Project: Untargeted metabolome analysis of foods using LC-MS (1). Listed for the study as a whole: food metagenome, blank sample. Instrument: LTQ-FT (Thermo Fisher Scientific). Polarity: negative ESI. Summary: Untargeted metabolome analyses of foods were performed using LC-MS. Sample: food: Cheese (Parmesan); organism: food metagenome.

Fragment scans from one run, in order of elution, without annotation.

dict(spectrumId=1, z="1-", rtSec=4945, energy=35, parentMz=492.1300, Mz=np.array([445.268,454.222,455.207,456.321,457.255,473.279,474.114]), rel=np.array([2,45,24,100,2,2,1]))

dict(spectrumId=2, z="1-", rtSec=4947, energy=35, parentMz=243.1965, Mz=np.array([155.149,169.115,181.107,197.173,199.221,223.209,225.148]), rel=np.array([9,56,2,100,4,3,37]))

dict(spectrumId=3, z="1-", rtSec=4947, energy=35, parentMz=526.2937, Mz=np.array([196.073,214.038,231.246,285.322,329.308,330.362]), rel=np.array([2,2,1,11,100,25]))

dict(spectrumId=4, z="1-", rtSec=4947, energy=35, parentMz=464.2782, Mz=np.array([196.001,213.962,267.268,428.173,447.387]), rel=np.array([2,1,100,3,1]))

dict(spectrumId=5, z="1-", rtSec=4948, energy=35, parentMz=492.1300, Mz=np.array([446.396,454.277,455.261,456.221,457.383,474.326]), rel=np.array([1,43,14,100,3,1]))

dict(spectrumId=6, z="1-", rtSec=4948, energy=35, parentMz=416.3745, Mz=np.array([164.015,233.174,253.049,323.149,324.362,371.361,372.446,380.178,381.362,398.421]), rel=np.array([23,29,44,20,17,28,24,35,19,100]))

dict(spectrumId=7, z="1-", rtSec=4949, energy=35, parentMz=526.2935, Mz=np.array([196.067,214.069,231.210,285.331,329.350,466.425]), rel=np.array([2,2,2,12,100,1]))

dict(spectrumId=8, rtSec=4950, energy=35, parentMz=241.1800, Mz=np.array([82.917,88.865,167.100,169.012,182.928,184.082,195.118,197.134,204.884,223.102]), rel=np.array([8,28,10,33,13,40,13,100,31,93]))

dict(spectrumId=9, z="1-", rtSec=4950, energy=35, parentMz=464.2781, Mz=np.array([196.162,267.304,428.066,447.340]), rel=np.array([1,100,3,2]))

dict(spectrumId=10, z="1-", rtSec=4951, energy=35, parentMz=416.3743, Mz=np.array([164.107,254.288,324.128,371.197,372.261,378.219,378.928,380.220,381.372,398.137]), rel=np.array([22,18,16,24,25,39,23,18,34,100]))

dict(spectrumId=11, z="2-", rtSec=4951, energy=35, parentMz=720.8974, Mz=np.array([290.189,308.115,398.724,493.416,519.234,581.239,860.490,861.660,1151.628,1152.590]), rel=np.array([55,8,6,7,10,100,60,14,56,16]))

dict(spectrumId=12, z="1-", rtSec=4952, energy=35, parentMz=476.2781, Mz=np.array([196.037,214.116,279.239]), rel=np.array([2,1,100]))

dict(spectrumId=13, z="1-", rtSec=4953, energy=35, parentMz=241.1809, Mz=np.array([88.945,157.191,169.032,184.156,195.074,197.199,204.857,211.074,221.264,223.136]), rel=np.array([14,6,19,30,4,53,10,4,5,100]))

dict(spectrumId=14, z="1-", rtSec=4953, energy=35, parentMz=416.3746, Mz=np.array([164.098,249.129,310.349,329.345,372.350,379.414,380.229,398.135,399.369,400.203]), rel=np.array([35,36,24,100,26,42,40,88,71,34]))

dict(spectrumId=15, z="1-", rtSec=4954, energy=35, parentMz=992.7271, Mz=np.array([643.032,649.456,667.363,677.969,736.295,924.131,945.088,946.188,956.001]), rel=np.array([49,100,80,98,87,26,36,70,47]))

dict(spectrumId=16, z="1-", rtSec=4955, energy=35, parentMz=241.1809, Mz=np.array([88.985,112.006,156.921,169.068,177.104,181.139,184.129,197.200,202.982,223.118]), rel=np.array([25,3,8,13,6,23,70,100,3,54]))

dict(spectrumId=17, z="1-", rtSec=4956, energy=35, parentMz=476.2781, Mz=np.array([214.158,279.236]), rel=np.array([1,100]))

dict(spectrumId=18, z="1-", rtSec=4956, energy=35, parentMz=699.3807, Mz=np.array([284.228,333.264,397.194,415.009,415.650,653.220]), rel=np.array([1,1,11,3,1,100]))

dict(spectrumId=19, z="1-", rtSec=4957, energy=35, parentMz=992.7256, Mz=np.array([379.136,493.194,759.850,877.213,882.039,886.533,932.672,933.282,946.215,956.399]), rel=np.array([100,21,29,29,55,25,18,20,52,99]))

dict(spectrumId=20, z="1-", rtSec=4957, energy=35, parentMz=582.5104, Mz=np.array([450.225,486.443,494.300,498.116,514.201,522.546,536.585,543.756,546.071,564.194]), rel=np.array([1,2,1,1,1,7,100,1,4,2]))

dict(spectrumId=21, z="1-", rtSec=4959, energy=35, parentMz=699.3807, Mz=np.array([253.284,349.152,397.144,415.163,550.876,638.295,653.279,655.605,681.416]), rel=np.array([1,1,12,4,1,1,100,1,1]))

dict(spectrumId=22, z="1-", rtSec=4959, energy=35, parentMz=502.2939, Mz=np.array([214.115,305.259,455.843,466.255]), rel=np.array([1,100,1,2]))

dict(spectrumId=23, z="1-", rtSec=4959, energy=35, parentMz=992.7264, Mz=np.array([666.817,702.502,711.693,760.129,793.756,822.071,913.284,946.342,959.815,974.673]), rel=np.array([27,55,13,83,29,21,17,100,15,32]))

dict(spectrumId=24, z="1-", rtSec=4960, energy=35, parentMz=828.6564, Mz=np.array([443.206,498.358,542.418,570.530,586.519,590.504,594.553,767.531,782.626,789.769]), rel=np.array([7,13,2,3,7,3,4,8,100,4]))

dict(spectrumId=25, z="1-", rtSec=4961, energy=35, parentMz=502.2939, Mz=np.array([305.281]), rel=np.array([100]))

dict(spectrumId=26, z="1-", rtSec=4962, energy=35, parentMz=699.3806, Mz=np.array([334.920,397.196,415.501,469.369,568.200,653.193,662.869,680.233,681.566]), rel=np.array([2,8,3,2,1,100,3,3,3]))

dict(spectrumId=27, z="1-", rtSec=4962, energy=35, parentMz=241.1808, Mz=np.array([114.841,169.923,181.034,182.039,198.236,199.169,200.926,203.968,225.259,227.221]), rel=np.array([44,69,57,99,81,35,30,89,86,100]))

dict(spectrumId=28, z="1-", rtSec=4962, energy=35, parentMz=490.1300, Mz=np.array([279.306,446.428,452.324,454.298,455.308]), rel=np.array([1,1,2,100,2]))

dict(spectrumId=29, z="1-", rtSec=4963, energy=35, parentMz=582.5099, Mz=np.array([257.260,290.211,486.385,504.484,522.647,526.528,536.617,538.459,546.094,564.251]), rel=np.array([1,2,2,1,3,1,100,2,4,2]))

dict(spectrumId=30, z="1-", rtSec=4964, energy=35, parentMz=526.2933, Mz=np.array([196.086,214.091,231.245,285.302,329.300,465.439,466.379]), rel=np.array([2,2,1,14,100,1,2]))

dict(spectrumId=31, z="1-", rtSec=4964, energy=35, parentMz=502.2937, Mz=np.array([214.065,305.277]), rel=np.array([1,100]))

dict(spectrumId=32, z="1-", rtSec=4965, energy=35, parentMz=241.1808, Mz=np.array([144.887,181.135,184.228,191.047,195.956,198.182,200.179,203.896,224.186,225.110]), rel=np.array([28,45,79,39,68,100,43,27,81,66]))

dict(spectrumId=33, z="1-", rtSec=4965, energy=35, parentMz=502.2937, Mz=np.array([214.202,305.298,306.331,468.218]), rel=np.array([2,100,64,4]))

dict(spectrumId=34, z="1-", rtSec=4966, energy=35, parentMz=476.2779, Mz=np.array([253.311,279.277,280.220,281.317,442.199,460.246]), rel=np.array([3,2,11,100,1,1]))

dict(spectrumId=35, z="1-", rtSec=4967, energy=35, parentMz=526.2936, Mz=np.array([196.081,214.079,231.249,285.289,329.344,466.339]), rel=np.array([2,2,2,12,100,3]))

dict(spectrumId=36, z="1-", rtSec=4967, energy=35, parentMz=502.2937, Mz=np.array([214.140,305.321,306.385,468.205]), rel=np.array([2,100,51,2]))

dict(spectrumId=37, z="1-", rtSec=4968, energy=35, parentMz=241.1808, Mz=np.array([150.969,180.056,184.039,185.037,197.119,198.167,204.886,213.195,224.076,226.876]), rel=np.array([12,13,61,42,39,51,7,11,100,20]))

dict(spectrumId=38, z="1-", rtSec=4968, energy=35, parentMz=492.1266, Mz=np.array([280.757,301.250,446.364,454.206,455.313,456.337]), rel=np.array([1,2,1,40,15,100]))

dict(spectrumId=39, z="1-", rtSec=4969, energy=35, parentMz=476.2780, Mz=np.array([253.251,279.162,281.234,435.528,442.108]), rel=np.array([3,2,100,1,2]))

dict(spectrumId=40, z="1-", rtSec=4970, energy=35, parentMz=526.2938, Mz=np.array([196.005,214.038,285.347,329.307,466.172]), rel=np.array([2,2,14,100,5]))

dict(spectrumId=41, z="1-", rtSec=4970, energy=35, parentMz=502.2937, Mz=np.array([214.101,305.297,306.271,468.361]), rel=np.array([2,100,96,2]))

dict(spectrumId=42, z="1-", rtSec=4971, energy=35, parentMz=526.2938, Mz=np.array([196.125,213.993,285.329,286.301,329.315,330.314,467.239,481.130,491.413,509.409]), rel=np.array([2,2,14,9,100,66,4,2,2,2]))

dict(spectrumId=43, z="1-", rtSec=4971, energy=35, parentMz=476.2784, Mz=np.array([253.312,279.344,281.223,442.167]), rel=np.array([4,2,100,1]))

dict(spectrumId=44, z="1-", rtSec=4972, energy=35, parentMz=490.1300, Mz=np.array([279.289,452.230,454.199,455.166,472.376]), rel=np.array([1,3,100,2,2]))

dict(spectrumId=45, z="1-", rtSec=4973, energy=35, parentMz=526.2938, Mz=np.array([196.002,214.956,285.224,311.344,329.301,330.399,463.276,467.368,491.072,508.957]), rel=np.array([5,2,12,2,100,59,1,4,2,3]))

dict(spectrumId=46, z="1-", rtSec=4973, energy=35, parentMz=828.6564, Mz=np.array([453.249,536.526,676.519,733.644,744.342,760.482,768.589,782.599,790.632,810.209]), rel=np.array([3,3,4,4,8,3,3,100,3,12]))

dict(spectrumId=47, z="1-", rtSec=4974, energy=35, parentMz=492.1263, Mz=np.array([309.348,446.786,454.234,455.107,456.228,457.303,474.324]), rel=np.array([1,1,49,11,100,2,1]))

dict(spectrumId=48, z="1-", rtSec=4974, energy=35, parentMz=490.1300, Mz=np.array([200.872,279.260,452.309,454.223,455.397,471.170]), rel=np.array([1,2,2,100,3,1]))

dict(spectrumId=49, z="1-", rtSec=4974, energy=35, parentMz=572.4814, Mz=np.array([225.027,430.245,486.741,504.372,517.471,534.346,536.174,550.221,554.284,555.409]), rel=np.array([15,17,48,39,20,20,100,20,17,25]))

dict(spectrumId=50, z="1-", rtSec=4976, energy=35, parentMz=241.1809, Mz=np.array([137.079,143.105,151.132,169.043,181.135,184.127,195.068,197.208,220.829,223.165]), rel=np.array([6,11,10,11,39,62,34,100,6,44]))

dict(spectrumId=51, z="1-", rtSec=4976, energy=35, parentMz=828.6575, Mz=np.array([330.964,403.792,454.089,494.129,613.267,756.427,781.985,782.667,792.545,811.486]), rel=np.array([5,4,4,12,7,5,19,100,6,10]))

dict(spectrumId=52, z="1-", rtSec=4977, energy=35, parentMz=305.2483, Mz=np.array([162.944,207.092,219.214,243.304,245.009,247.085,261.185,270.003,285.237,287.336]), rel=np.array([7,3,5,3,3,5,100,3,6,42]))

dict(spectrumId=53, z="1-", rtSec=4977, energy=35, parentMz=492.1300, Mz=np.array([309.034,434.347,454.238,455.429,456.231,457.362,473.220,474.274,475.448,477.262]), rel=np.array([1,2,54,17,100,2,1,1,1,1]))

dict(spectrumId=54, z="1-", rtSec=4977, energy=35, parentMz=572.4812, Mz=np.array([286.978,328.876,332.054,470.225,503.414,504.489,534.400,536.223,555.152,562.784]), rel=np.array([27,21,23,23,21,22,100,83,32,37]))

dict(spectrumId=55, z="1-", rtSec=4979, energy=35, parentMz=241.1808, Mz=np.array([129.974,136.091,149.854,181.069,195.074,197.237,202.875,205.033,209.211,223.256]), rel=np.array([7,5,8,36,6,100,9,24,5,68]))

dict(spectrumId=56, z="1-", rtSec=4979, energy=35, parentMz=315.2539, Mz=np.array([141.097,155.159,171.145,239.249,251.265,277.297,279.217,293.352,295.356,297.255]), rel=np.array([2,4,7,1,1,2,13,2,8,100]))

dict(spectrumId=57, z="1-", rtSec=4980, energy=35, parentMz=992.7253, Mz=np.array([280.279,476.504,753.454,799.705,929.579,945.403,946.406,956.706,974.391,975.153]), rel=np.array([47,29,66,36,100,67,47,86,47,37]))

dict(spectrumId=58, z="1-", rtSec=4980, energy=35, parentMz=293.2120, Mz=np.array([171.146,183.139,209.233,211.239,223.229,235.230,249.178,256.986,257.987,275.174]), rel=np.array([3,7,2,2,2,29,5,2,1,100]))

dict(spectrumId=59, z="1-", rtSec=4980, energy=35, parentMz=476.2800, Mz=np.array([214.027,279.254,457.994]), rel=np.array([2,100,2]))

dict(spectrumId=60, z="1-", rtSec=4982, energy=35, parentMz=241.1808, Mz=np.array([169.154,181.140,185.198,195.232,197.235,202.773,204.952,211.182,223.111,225.141]), rel=np.array([6,15,8,10,100,10,19,12,40,11]))
